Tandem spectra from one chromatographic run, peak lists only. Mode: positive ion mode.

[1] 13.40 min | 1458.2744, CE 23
mz,intensity
190.1261,958
722.7599,970
812.0511,999

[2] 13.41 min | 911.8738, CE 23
mz,intensity
102.9503,23
136.1669,23
337.1797,23
379.4401,24
607.5645,128
608.5692,534
609.5720,999
610.5750,707
637.6046,48
661.2452,29

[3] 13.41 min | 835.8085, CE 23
mz,intensity
102.1277,999
103.1314,172
165.9267,146
294.1378,171
298.8960,180
356.0729,216
559.6066,154

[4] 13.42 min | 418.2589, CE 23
mz,intensity
60.0059,561
138.0957,553
192.0268,507
202.0657,999
251.1378,557
259.9448,551
293.3294,593

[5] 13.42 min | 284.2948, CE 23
mz,intensity
284.2946,999

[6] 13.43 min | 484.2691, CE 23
mz,intensity
80.0755,60
89.0595,85
107.9668,131
122.1592,60
122.1646,60
152.0292,55
171.8551,57
209.1162,65
304.2524,69
327.2013,69
399.0173,55
399.1453,61
399.1762,290
467.3579,200
472.5026,66
484.2749,999

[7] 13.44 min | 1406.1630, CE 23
mz,intensity
1405.1549,10
1406.1635,999

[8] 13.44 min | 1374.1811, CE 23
mz,intensity
369.2998,439
370.3033,64
397.3312,842
398.3346,142
425.3622,465
426.3666,79
511.4858,56
529.4971,248
771.6841,300
799.7155,253
827.7515,59
915.7991,118
942.8204,76
943.8311,284
971.8629,169
1157.9863,151
1185.0029,66
1186.0166,722
1187.0277,99
1213.0427,74
1214.0492,999
1215.0543,106

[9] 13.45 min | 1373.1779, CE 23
mz,intensity
341.2689,50
369.2999,454
397.3314,911
398.3351,62
425.3625,462
453.3936,48
509.4713,57
527.4814,293
769.6708,298
797.7023,224
825.7321,65
895.7761,54
913.7837,166
923.8017,87
941.8154,385
951.8322,85
969.8484,212
1155.9712,141
1184.0037,759
1185.0099,84
1212.0356,999
1213.0349,120

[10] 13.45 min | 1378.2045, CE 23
mz,intensity
397.3303,657
398.3341,419
426.3661,224
530.4979,210
1188.0192,264
1189.0243,757
1216.0566,347
1217.0585,999

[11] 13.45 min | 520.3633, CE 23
mz,intensity
71.8932,883
89.9632,990
92.1281,933
336.1538,999
395.3443,959

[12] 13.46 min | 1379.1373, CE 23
mz,intensity
202.0656,233
210.8575,141
228.9444,169
426.4183,158
492.4597,155
545.2369,173
854.8203,146
923.3887,191
1102.8184,196
1379.1508,999

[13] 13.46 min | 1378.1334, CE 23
mz,intensity
369.2997,13
370.3022,5
397.3314,20
398.3343,16
399.3372,8
425.3625,10
426.3665,11
530.4996,7
773.6906,5
945.8455,6
946.8471,6
1188.0237,9
1189.0339,21
1216.0574,16
1217.0674,31
1378.1324,999

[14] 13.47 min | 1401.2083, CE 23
mz,intensity
369.2999,301
397.3313,658
425.3627,639
426.3675,60
453.3936,300
527.4815,195
643.5678,58
769.6694,124
797.7001,191
815.7131,59
913.7842,191
923.8067,103
941.8150,454
951.8387,66
969.8480,479
997.8823,223
1155.9753,63
1184.0031,281
1212.0345,999
1213.0376,95
1240.0673,839
1241.0743,61

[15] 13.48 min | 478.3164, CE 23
mz,intensity
57.9350,836
61.0743,903
153.1566,894
210.1426,927
431.4179,999

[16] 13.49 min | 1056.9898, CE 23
mz,intensity
134.0439,772
185.1353,967
263.1750,832
380.6821,844
476.1649,952
596.1053,999
638.6942,716
893.8303,867

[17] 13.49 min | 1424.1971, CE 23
mz,intensity
269.2439,144
308.0592,147
369.2995,229
375.7224,140
397.3311,642
425.3623,960
453.3932,566
481.4250,248
523.4479,258
579.5575,149
697.6581,153
765.6390,181
793.6689,230
858.7816,131
937.7817,197
965.8139,588
993.8470,400
1025.2570,125
1208.0032,390
1216.9196,132
1236.0326,845
1264.0706,999

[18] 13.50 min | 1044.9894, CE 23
mz,intensity
146.0364,611
228.2128,605
338.8076,575
477.3442,725
790.7481,760
937.8661,799
1011.5064,999

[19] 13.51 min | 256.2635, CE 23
mz,intensity
256.2631,999

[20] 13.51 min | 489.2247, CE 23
mz,intensity
104.1248,10
204.2540,10
216.0127,12
235.9595,12
377.1886,15
433.2500,17
489.2252,999

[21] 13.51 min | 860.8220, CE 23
mz,intensity
93.9643,56
102.1277,999
202.0889,100
240.9393,63
296.7182,67
309.8223,65
482.0511,55
551.3396,61
646.4803,57

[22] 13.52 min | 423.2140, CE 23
mz,intensity
51.0154,14
89.0594,17
120.8358,14
133.0857,21
164.8777,16
244.1619,16
297.8814,15
396.8866,13
423.2141,999

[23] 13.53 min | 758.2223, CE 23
mz,intensity
149.0453,155
167.0556,119
184.0736,137
187.9340,44
221.0844,102
225.0424,68
239.0951,214
281.0510,372
295.1034,55
299.0620,999
341.0179,127
355.0703,397
359.0284,391
369.1224,45
415.0360,432
429.0881,639
461.3298,76
503.1071,627
697.7732,44
715.6226,104
716.6328,61
758.2183,64

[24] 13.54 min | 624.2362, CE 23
mz,intensity
80.0933,338
109.0046,319
221.0844,378
295.1032,999
369.3115,362

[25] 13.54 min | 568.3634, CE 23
mz,intensity
149.8142,416
162.9765,369
211.0520,370
311.2048,351
483.2715,999

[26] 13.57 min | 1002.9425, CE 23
mz,intensity
144.0619,835
148.0932,859
185.8924,777
281.3091,772
281.3285,864
314.7041,745
356.7093,897
363.6975,837
446.0767,979
476.0420,905
703.6319,826
875.1903,999

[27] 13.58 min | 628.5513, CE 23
mz,intensity
68.8997,698
180.9344,831
187.1614,846
250.0040,999
257.0880,767
350.1690,821
359.7550,821
482.1175,827
579.9515,837

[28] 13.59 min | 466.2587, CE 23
mz,intensity
50.9567,701
54.0848,702
103.8564,887
183.1241,672
325.0722,653
370.0816,830
381.1657,999

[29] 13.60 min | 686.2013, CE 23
mz,intensity
73.0466,56
80.8687,48
221.0842,133
223.0827,56
225.0422,83
239.0943,170
301.0590,72
319.2584,63
341.0182,92
343.0167,102
355.0703,403
356.0695,243
357.0670,345
359.0281,243
360.0283,108
361.0279,239
388.4417,51
429.0884,451
430.0899,384
431.0873,999
642.9494,54
686.1996,188

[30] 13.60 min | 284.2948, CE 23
mz,intensity
284.2947,999

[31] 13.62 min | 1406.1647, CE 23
mz,intensity
397.3310,6
398.3344,5
426.3659,5
1216.0510,5
1217.0620,8
1244.0942,5
1245.0942,9
1406.1638,999

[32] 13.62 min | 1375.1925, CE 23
mz,intensity
202.1933,71
215.8410,67
369.2995,370
397.3315,999
398.3346,104
425.3629,513
426.3682,77
529.4975,177
645.5836,113
771.6863,162
799.7102,123
817.7246,100
915.6846,69
915.8004,293
943.8286,626
971.8590,245
1157.9910,166
1186.0162,859
1214.0536,951
1215.0444,90

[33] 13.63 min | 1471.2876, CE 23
mz,intensity
165.7978,799
196.9808,696
241.1120,796
517.7631,774
1038.3160,914
1099.0852,999
1189.0717,784

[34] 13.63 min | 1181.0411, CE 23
mz,intensity
135.0172,71
168.0221,83
220.9468,91
254.8107,93
587.5035,80
599.5031,718
601.5176,999
603.5334,727
881.7569,575
883.7791,195

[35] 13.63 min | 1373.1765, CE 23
mz,intensity
369.3000,343
397.3307,651
425.3623,305
490.3286,147
527.4822,270
614.6906,132
769.6685,222
941.8146,451
1183.9974,744
1212.0363,999

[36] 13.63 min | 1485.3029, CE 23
mz,intensity
195.8676,475
202.0889,999
214.2059,531
648.9321,539
735.4178,476
816.8915,515
859.6207,664
1137.6990,595

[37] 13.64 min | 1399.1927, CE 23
mz,intensity
183.9462,119
225.1084,139
261.7495,146
331.1040,131
369.2998,320
397.3302,722
425.3625,879
453.3950,418
767.6531,209
795.6932,144
911.7663,263
939.8010,514
967.8336,418
1181.9962,362
1204.8767,157
1210.0189,999
1211.0256,144
1238.0487,861

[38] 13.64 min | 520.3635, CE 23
mz,intensity
74.9358,659
124.0005,608
198.9655,641
202.0890,999

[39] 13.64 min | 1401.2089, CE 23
mz,intensity
369.2999,333
397.3313,727
425.3626,788
453.3942,298
527.4818,255
643.5691,69
769.6690,229
797.7015,225
825.7310,73
913.7833,117
923.8060,69
941.8165,405
951.8330,93
969.8471,351
997.8784,165
1155.9706,88
1184.0040,289
1212.0353,999
1213.0392,119
1240.0670,906
1241.0730,101
1268.1036,60

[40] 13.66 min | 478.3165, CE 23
mz,intensity
64.0910,810
78.9841,879
81.0269,822
93.0716,999
324.0853,940
407.2060,994

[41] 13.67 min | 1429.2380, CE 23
mz,intensity
202.0657,330
280.0871,177
334.6670,161
369.3005,209
397.3314,401
398.3351,236
410.7583,161
425.3617,723
426.3634,185
453.3950,421
453.7997,161
454.3983,235
481.4254,223
941.8201,253
942.8195,200
969.8475,222
970.8494,294
998.8873,421
1213.0382,428
1241.0667,966
1269.0967,999
1284.5422,195

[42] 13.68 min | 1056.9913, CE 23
mz,intensity
225.6797,866
261.3596,748
292.3955,921
381.6602,999
458.5237,966

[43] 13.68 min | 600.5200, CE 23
mz,intensity
133.0856,999
177.1125,645
191.8083,707
338.4135,843
559.2007,742
589.9825,707

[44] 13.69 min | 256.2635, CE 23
mz,intensity
256.1860,7
256.2633,999

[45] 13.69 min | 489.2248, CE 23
mz,intensity
215.9861,12
377.1883,26
433.2508,26
489.2250,999

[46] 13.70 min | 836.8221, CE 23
mz,intensity
102.1277,999
130.9782,79
142.9718,74
202.0657,174
262.0841,77
357.0701,98
426.3625,78
504.1187,69
576.0606,89

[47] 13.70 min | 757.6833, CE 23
mz,intensity
149.0454,7
167.0554,6
172.9469,5
221.0843,8
239.0954,9
281.0505,30
299.0619,65
341.0168,6
355.0698,28
359.0278,16
369.3513,9
389.3390,164
415.0362,29
429.0888,44
503.1072,47
757.6829,999

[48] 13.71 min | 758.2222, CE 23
mz,intensity
98.0140,24
132.1061,22
149.0450,31
149.1326,24
167.0553,64
184.0735,44
221.0844,65
225.0427,69
239.0943,71
281.0505,149
295.1032,28
299.0617,471
341.0175,31
355.0702,177
359.0288,152
369.3514,77
389.3387,999
390.3419,204
415.0356,190
429.0883,299
503.1069,243

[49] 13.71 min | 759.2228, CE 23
mz,intensity
149.0453,78
184.0734,182
221.0837,98
239.0954,68
281.0517,177
282.0521,69
299.0615,572
300.0619,300
355.0699,220
356.0703,193
359.0293,167
369.3533,72
389.3395,744
390.3422,999
391.3465,86
415.0374,199
416.0362,202
429.0890,288
430.0892,240
503.1081,179
504.1083,437
759.2224,81

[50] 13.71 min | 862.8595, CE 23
mz,intensity
91.0338,5
92.8914,6
94.9354,6
102.1278,7
137.1601,6
211.2400,5
283.2619,8
301.7801,6
311.2937,10
330.1697,5
386.2039,5
563.5025,8
578.5887,21
606.6174,10
862.8582,999

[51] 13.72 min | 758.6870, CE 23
mz,intensity
149.0450,13
167.0555,11
184.0733,15
221.0841,24
225.0431,9
239.0945,22
281.0509,45
299.0617,118
300.0619,21
341.0181,18
355.0696,39
356.0702,12
359.0284,38
389.3389,87
390.3427,78
415.0365,45
416.0366,11
429.0889,60
430.0915,28
503.1060,48
504.1086,29
758.6865,999

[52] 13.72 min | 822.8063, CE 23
mz,intensity
88.1121,999
140.8740,440
209.8335,348
244.1867,354
347.9256,417
392.0509,374
399.3514,380
445.3127,415
549.4855,788
577.5208,468
631.1572,388

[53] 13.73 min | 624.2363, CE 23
mz,intensity
120.9349,631
125.1511,654
149.0239,652
169.0123,684
221.0843,795
232.0013,638
239.0931,825
261.1891,743
295.1029,999
394.1852,789

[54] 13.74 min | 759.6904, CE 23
mz,intensity
149.0449,33
184.0735,32
221.0843,54
281.0514,69
299.0619,179
300.0620,93
301.0588,39
355.0705,83
356.0701,48
359.0283,41
360.0295,40
389.3396,48
390.3418,89
415.0367,51
416.0379,47
429.0891,61
430.0887,89
431.0869,64
503.1075,50
504.1097,78
505.1046,46
759.6904,999

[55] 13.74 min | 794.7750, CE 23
mz,intensity
139.8704,999
153.8266,830
165.1968,961
541.1614,960

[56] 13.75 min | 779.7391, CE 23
mz,intensity
117.2668,758
126.2181,883
127.6421,699
128.3402,761
150.5934,758
165.5053,999
210.4845,802
239.0573,769
250.7820,751
691.3467,838

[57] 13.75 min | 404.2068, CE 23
mz,intensity
103.0390,877
135.0803,847
137.0903,999
195.8938,862
368.2387,846

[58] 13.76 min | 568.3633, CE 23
mz,intensity
133.9021,408
149.0119,381
442.6619,412
483.2719,999

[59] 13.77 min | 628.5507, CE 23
mz,intensity
74.9445,998
168.0513,950
316.2250,950
363.0585,945
409.2779,999
534.8809,965

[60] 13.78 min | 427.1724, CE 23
mz,intensity
138.8685,23
171.8144,19
195.2398,22
208.7650,24
241.2836,23
376.0698,21
427.1725,999

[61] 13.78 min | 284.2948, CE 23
mz,intensity
284.2946,999

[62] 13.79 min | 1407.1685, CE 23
mz,intensity
152.8241,77
223.2363,108
246.1797,77
484.4731,87
513.9570,71
514.0046,92
884.9279,72
1407.1727,999

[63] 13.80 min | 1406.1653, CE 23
mz,intensity
193.1782,5
369.2988,8
397.3304,14
398.3353,10
425.3619,18
426.3659,13
453.3918,7
454.3949,9
530.4983,7
773.6912,6
800.7199,5
944.7423,5
945.8402,5
974.8752,8
1189.0309,6
1216.0580,17
1217.0642,20
1244.0862,13
1245.0948,24
1317.1327,5
1406.1633,999

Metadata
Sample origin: Homo sapiens
Instrument: Thermo Orbitrap Exploris 240
Material: cultured fibroblast cells
Treatment: HCMV infection (TB40/E-GFP)
Strain: HFF-hTERT fibroblasts
Time: 72 hours post infection
Run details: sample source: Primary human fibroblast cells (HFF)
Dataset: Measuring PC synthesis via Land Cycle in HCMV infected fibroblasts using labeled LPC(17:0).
